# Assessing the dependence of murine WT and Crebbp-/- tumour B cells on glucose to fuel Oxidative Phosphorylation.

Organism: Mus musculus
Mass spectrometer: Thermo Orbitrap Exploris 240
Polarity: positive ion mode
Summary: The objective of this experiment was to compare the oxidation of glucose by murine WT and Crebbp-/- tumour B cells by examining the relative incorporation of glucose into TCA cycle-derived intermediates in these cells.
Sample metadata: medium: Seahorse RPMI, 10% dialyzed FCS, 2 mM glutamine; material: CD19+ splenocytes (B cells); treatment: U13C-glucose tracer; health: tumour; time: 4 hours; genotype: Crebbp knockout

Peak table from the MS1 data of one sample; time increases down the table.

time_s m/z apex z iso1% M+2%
403 345.003 5.7e4 - - -
404 239.139 6.5e5 - - -
404 292.036 3.5e5 - - -
404 349.995 8.2e4 - - -
405 333.169 4.2e5 - - -
405 190.107 2.3e5 - - -
405 474.144 1.1e5 - - -
405 368.600 9.0e4 - - -
405 183.102 7.4e4 - - -
405 419.316 6.2e4 - - -
405 351.991 5.5e4 - - -
405 271.227 5.4e4 - - -
405 144.066 5.3e4 - - -
406 323.175 2.7e5 1 12 -
406 503.124 2.5e5 - - -
406 384.221 1.8e5 - - -
406 228.123 1.6e5 - - -
406 294.033 1.4e5 - - -
406 336.181 1.2e5 - - -
406 257.165 8.1e4 - - -
406 258.153 6.9e4 - - -
406 536.141 5.5e4 - - -
407 365.207 3.2e5 - - -
407 313.176 2.8e5 1 21 -
407 247.058 1.4e5 - - -
407 559.159 7.4e4 - - -
407 406.222 7.2e4 - - -
407 867.341 5.8e4 - - -
407 197.154 5.7e4 - - -
407 242.158 5.3e4 - - -
408 505.120 1.1e5 - - -
408 634.271 1.1e5 - - -
408 370.186 5.9e4 - - -
408 181.122 5.7e4 - - -
408 383.218 9.1e5 - - -
408 400.244 8.8e5 1 22 -
408 247.129 1.7e5 - - -
408 385.197 1.1e5 - - -
408 244.118 9.4e4 - - -
408 388.197 9.1e4 - - -
408 579.688 8.3e4 - - -
408 328.202 6.8e4 - - -
408 604.127 5.5e4 - - -
409 209.154 6.3e4 - - -
410 118.086 1.0e6 - - -
410 426.182 6.7e4 - - -
410 334.172 6.6e4 - - -
410 344.091 5.7e4 - - -
411 578.274 3.4e5 - - -
411 526.150 1.2e5 1 38 -
412 211.088 3.6e5 - - -
412 422.176 1.4e5 - - -
412 536.141 6.2e4 - - -
412 291.640 5.4e4 - - -
413 212.090 8.5e5 - - -
413 405.173 1.0e5 - - -
413 315.062 8.4e4 - - -
413 167.107 5.4e4 - - -
413 326.160 5.4e4 - - -
414 486.281 1.6e5 - - -
414 275.135 7.7e4 - - -
414 580.687 6.4e4 - - -
414 760.585 5.6e4 - - -
415 246.134 1.2e5 - - -
415 385.129 7.2e4 - - -
415 149.060 5.9e4 - - -
415 139.018 5.4e4 - - -
416 645.127 6.2e4 - - -
417 382.201 5.4e5 - - -
417 317.154 8.7e4 - - -
418 186.124 7.2e5 - - -
418 315.301 8.9e4 - - -
418 302.139 6.5e4 - - -
418 175.133 5.4e4 - - -
418 461.130 5.3e4 - - -
419 401.195 9.1e4 - - -
419 316.069 6.0e4 - - -
419 596.217 1.3e5 1 31 -
419 467.147 9.8e4 - - -
419 429.198 5.4e4 - - -
419 316.285 5.3e4 - - -
420 147.092 4.0e5 - - -
420 195.121 2.6e5 - - -
420 383.205 1.0e5 - - -
420 205.068 6.2e4 - - -
421 90.055 2.1e5 - - -
421 402.144 1.7e5 - - -
421 551.210 1.5e5 - - -
421 291.069 8.6e4 - - -
421 627.116 8.4e4 - - -
421 340.619 8.4e4 - - -
421 168.077 6.5e4 - - -
422 275.091 8.4e4 - - -
422 255.232 6.6e4 - - -
422 456.156 5.8e4 - - -
422 290.035 5.5e4 - - -
423 120.066 3.8e5 - - -
423 406.132 1.0e5 - - -
423 166.975 7.2e4 - - -
424 656.253 8.3e5 - - -
424 256.059 1.1e5 - - -
424 240.123 7.1e4 - - -
424 216.095 6.6e4 - - -
424 339.170 6.0e4 - - -
425 434.167 1.2e5 - - -
425 467.225 8.5e4 - - -
425 425.363 6.6e4 - - -
425 317.171 6.4e4 - - -
425 225.185 6.3e4 - - -
425 199.169 5.7e4 - - -
426 617.220 8.7e4 - - -
426 416.028 6.7e4 - - -
426 462.143 5.7e4 - - -
426 248.113 5.6e4 - - -
427 102.055 4.6e5 - - -
427 445.667 2.3e5 - - -
427 658.248 1.2e5 - - -
427 616.288 9.1e4 - - -
427 547.700 8.8e4 - - -
427 322.107 6.3e4 - - -
428 186.124 5.1e5 - - -
428 190.107 3.4e5 - - -
428 550.709 3.2e5 1 25 -
428 427.154 1.0e5 - - -
428 482.189 9.8e4 - - -
428 405.190 8.2e4 - - -
428 263.074 8.1e4 - - -
428 212.073 6.4e4 - - -
429 252.049 8.8e4 - - -
429 448.164 7.6e4 - - -
429 474.162 6.2e4 - - -
429 212.128 5.6e4 - - -
430 657.256 2.4e5 - - -
430 212.052 1.3e5 - - -
430 241.130 1.3e5 - - -
430 425.188 1.1e5 - - -
430 579.278 1.1e5 - - -
430 447.170 1.0e5 - - -
430 350.102 6.9e4 - - -
430 371.185 6.6e4 - - -
430 467.726 5.8e4 - - -
431 339.621 6.1e5 2 31 -
431 121.069 3.6e5 - - -
431 103.087 1.7e5 - - -
431 216.066 1.5e5 - - -
431 236.081 1.1e5 - - -
431 502.276 1.1e5 - - -
431 164.029 1.0e5 - - -
431 336.613 8.8e4 - - -
431 215.158 7.8e4 - - -
431 656.754 7.6e4 - - -
431 85.076 7.6e4 - - -
431 564.210 7.4e4 - - -
431 285.148 6.8e4 - - -
431 407.133 5.5e4 - - -
432 102.055 1.1e6 1 4 -
432 212.102 9.6e5 - - -
432 212.080 1.6e5 - - -
432 271.101 1.0e5 - - -
432 442.157 9.4e4 - - -
432 234.085 8.7e4 - - -
432 229.199 7.4e4 - - -
432 197.153 6.9e4 - - -
432 410.141 6.0e4 - - -
432 429.198 5.5e4 - - -
432 294.134 5.4e4 - - -
433 446.169 6.8e5 - - -
433 74.060 5.8e5 - - -
433 447.161 4.0e5 - - -
433 461.139 3.1e5 - - -
433 128.082 2.0e5 - - -
433 375.117 1.6e5 - - -
433 193.095 1.5e5 - - -
433 240.142 9.6e4 - - -
433 122.070 6.4e4 - - -
433 197.128 5.9e4 - - -
433 161.107 1.1e6 - - -
433 331.153 3.3e5 - - -
433 524.135 9.3e4 - - -
433 235.077 7.7e4 - - -
433 308.197 6.4e4 - - -
433 151.087 6.3e4 - - -
434 212.088 7.8e5 - - -
434 405.200 3.8e5 - - -
434 487.279 1.4e5 1 25 -
434 391.284 1.3e5 - - -
434 602.112 7.4e4 - - -
434 209.073 6.9e4 - - -
434 136.087 6.9e4 - - -
434 290.072 6.3e4 - - -
434 532.721 5.5e4 - - -
434 472.209 5.3e4 - - -
435 276.192 4.0e5 1 15 -
435 420.161 9.8e4 - - -
435 236.150 8.4e4 - - -
435 328.624 8.2e4 - - -
435 457.222 5.4e4 - - -
436 439.211 9.8e4 - - -
436 313.047 7.9e4 - - -
437 191.103 1.7e5 - - -
437 507.672 1.2e5 - - -
437 592.162 8.8e4 - - -
437 406.203 8.4e4 - - -
437 613.216 8.2e4 - - -
438 570.180 6.2e5 1 15 15
438 381.074 1.2e5 - - -
438 464.636 1.1e5 - - -
438 402.128 8.8e4 - - -
439 359.092 2.0e5 - - -
439 574.095 1.6e5 - - -
439 169.986 1.5e5 - - -
439 695.195 1.3e5 - - -
439 527.143 1.1e5 - - -
439 176.092 9.4e4 - - -
439 506.089 8.1e4 - - -
439 169.097 6.7e4 - - -
440 212.089 8.5e5 - - -
440 484.107 7.1e5 - - -
440 148.004 3.7e5 - - -
440 820.209 1.0e5 - - -
440 673.213 9.5e4 - - -
440 295.001 6.4e4 - - -
441 609.121 2.9e5 - - -
441 349.118 1.5e5 - - -
441 579.112 1.2e5 - - -
441 486.102 1.2e5 - - -
441 420.015 9.0e4 - - -
441 401.214 7.2e4 - - -
441 735.137 6.6e4 - - -
441 72.081 5.5e4 - - -
442 398.033 6.1e5 - - -
442 587.139 4.0e5 1 24 21
442 859.151 3.0e5 1 35 36
442 337.110 2.1e5 - - -
442 837.169 1.0e5 - - -
442 194.102 7.6e4 - - -
442 202.107 6.3e4 - - -
443 86.060 1.1e6 - - -
443 712.154 4.1e5 1 20 30
443 126.024 2.9e5 - - -
443 187.108 1.8e5 - - -
443 127.021 1.3e5 - - -
443 250.150 1.2e5 - - -
443 566.085 8.9e4 - - -
443 813.636 8.8e4 - - -
443 413.998 8.4e4 - - -
443 388.342 5.5e4 - - -
444 648.063 2.4e5 - - -
444 160.097 2.3e5 - - -
444 691.100 1.1e5 - - -
444 332.148 1.0e5 - - -
444 816.114 9.3e4 - - -
444 697.102 9.2e4 - - -
444 643.108 8.8e4 - - -
444 119.090 7.4e4 - - -
444 854.196 7.0e4 - - -
444 898.092 6.8e4 - - -
444 126.055 5.6e4 - - -
445 143.049 4.3e5 - - -
445 156.077 3.8e5 - - -
445 518.093 3.4e5 - - -
445 751.096 3.0e5 1 21 32
445 114.055 2.2e5 - - -
445 876.110 1.9e5 - - -
445 174.087 1.8e5 - - -
445 811.159 7.6e4 - - -
445 893.136 6.5e4 - - -
445 314.179 5.3e4 - - -
446 376.051 9.6e5 1 6 13
446 523.048 5.5e5 - - -
446 757.139 2.3e5 - - -
446 768.122 1.5e5 - - -
446 593.183 1.5e5 - - -
446 212.051 1.4e5 - - -
446 371.316 1.3e5 - - -
446 810.133 1.1e5 - - -
446 765.109 1.1e5 1 76 -
446 108.011 8.3e4 - - -
446 779.121 8.1e4 - - -
446 277.199 6.8e4 - - -
446 225.124 6.8e4 - - -
446 243.134 6.6e4 - - -
446 211.169 5.9e4 - - -
446 754.605 5.8e4 - - -
446 406.222 5.5e4 - - -
446 239.149 5.4e4 - - -
446 507.110 5.5e5 1 14 -
446 632.125 3.4e5 1 30 24
446 514.276 1.7e5 - - -
446 882.154 1.5e5 - - -
446 325.143 1.4e5 - - -
446 212.109 1.2e5 - - -
446 808.145 9.1e4 - - -
446 273.019 8.5e4 - - -
446 212.116 8.5e4 - - -
446 329.280 7.7e4 - - -
446 387.036 7.4e4 - - -
446 167.049 7.3e4 - - -
446 302.139 6.7e4 - - -
446 97.040 6.4e4 - - -
446 393.078 5.7e4 - - -
446 212.067 5.5e4 - - -
446 317.154 5.3e4 - - -
447 161.107 9.9e5 - - -
447 133.063 1.9e5 - - -
447 127.021 1.5e5 - - -
447 126.025 1.2e5 - - -
447 126.019 1.2e5 - - -
447 212.075 1.0e5 - - -
447 212.113 1.0e5 - - -
447 395.025 8.3e4 - - -
447 283.227 7.8e4 - - -
447 344.151 7.1e4 - - -
448 773.078 7.0e5 1 19 29
448 215.094 4.3e5 - - -
448 144.982 1.9e5 - - -
448 257.080 1.5e5 - - -
448 96.064 1.4e5 - - -
448 718.198 1.1e5 - - -
448 525.044 9.9e4 - - -
448 362.084 8.4e4 - - -
448 585.556 8.0e4 - - -
448 615.262 7.8e4 - - -
448 438.061 7.4e4 - - -
449 212.089 9.3e5 - - -
449 261.120 8.2e5 - - -
449 465.099 2.1e5 - - -
449 212.138 1.7e5 - - -
449 593.124 1.5e5 - - -
449 469.198 1.2e5 - - -
449 146.980 1.2e5 - - -
449 718.139 1.1e5 - - -
449 753.606 9.0e4 - - -
449 210.043 9.0e4 - - -
449 394.189 8.8e4 - - -
449 404.077 8.8e4 - - -
449 279.159 8.3e4 - - -
449 629.590 7.4e4 - - -
449 715.129 7.2e4 - - -
449 104.107 7.1e4 - - -
449 213.106 6.9e4 - - -
449 185.092 6.5e4 - - -
449 168.113 6.3e4 - - -
450 462.125 3.3e5 - - -
450 468.109 3.2e5 - - -
450 795.060 7.8e4 - - -
450 679.197 7.7e4 - - -
450 590.114 7.0e4 - - -
450 336.087 6.8e4 - - -
450 336.148 6.3e4 - - -
450 401.195 6.0e4 - - -
450 804.212 5.8e4 - - -
451 218.080 2.9e5 - - -
451 734.136 2.4e5 1 45 -
451 215.070 1.3e5 - - -
451 554.182 1.3e5 - - -
451 304.153 9.2e4 - - -
451 529.092 8.7e4 - - -
451 503.577 8.3e4 - - -
451 551.172 6.1e4 - - -
451 430.073 5.7e4 - - -
451 524.050 5.7e4 - - -
451 212.071 5.4e4 - - -
452 609.122 2.5e5 1 29 -
452 132.072 2.1e5 - - -
452 132.083 1.9e5 - - -
452 132.071 1.3e5 - - -
452 475.276 1.2e5 - - -
452 671.628 9.9e4 - - -
452 114.066 9.5e4 - - -
452 142.086 7.8e4 - - -
452 214.107 6.9e4 - - -
453 133.074 8.2e5 - - -
453 484.107 8.0e5 1 9 13
453 148.004 4.4e5 - - -
453 280.092 1.7e5 - - -
453 652.158 9.8e4 - - -
453 524.135 8.9e4 - - -
453 295.001 8.1e4 - - -
453 500.071 7.7e4 - - -
453 400.029 7.5e4 - - -
453 76.076 7.3e4 - - -
453 313.046 6.1e4 - - -
453 318.155 5.6e4 - - -
454 212.090 7.8e5 - - -
454 230.096 2.8e5 - - -
454 359.092 2.8e5 - - -
454 527.143 1.3e5 - - -
454 193.095 1.0e5 - - -
454 216.066 9.3e4 - - -
454 589.651 9.1e4 - - -
454 421.599 6.9e4 - - -
454 185.117 5.8e4 - - -
454 197.117 5.5e4 - - -
455 212.089 9.7e5 - - -
455 186.124 7.7e5 - - -
455 506.089 1.5e5 - - -
455 695.195 1.2e5 - - -
455 262.144 1.0e5 - - -
455 157.097 9.5e4 - - -
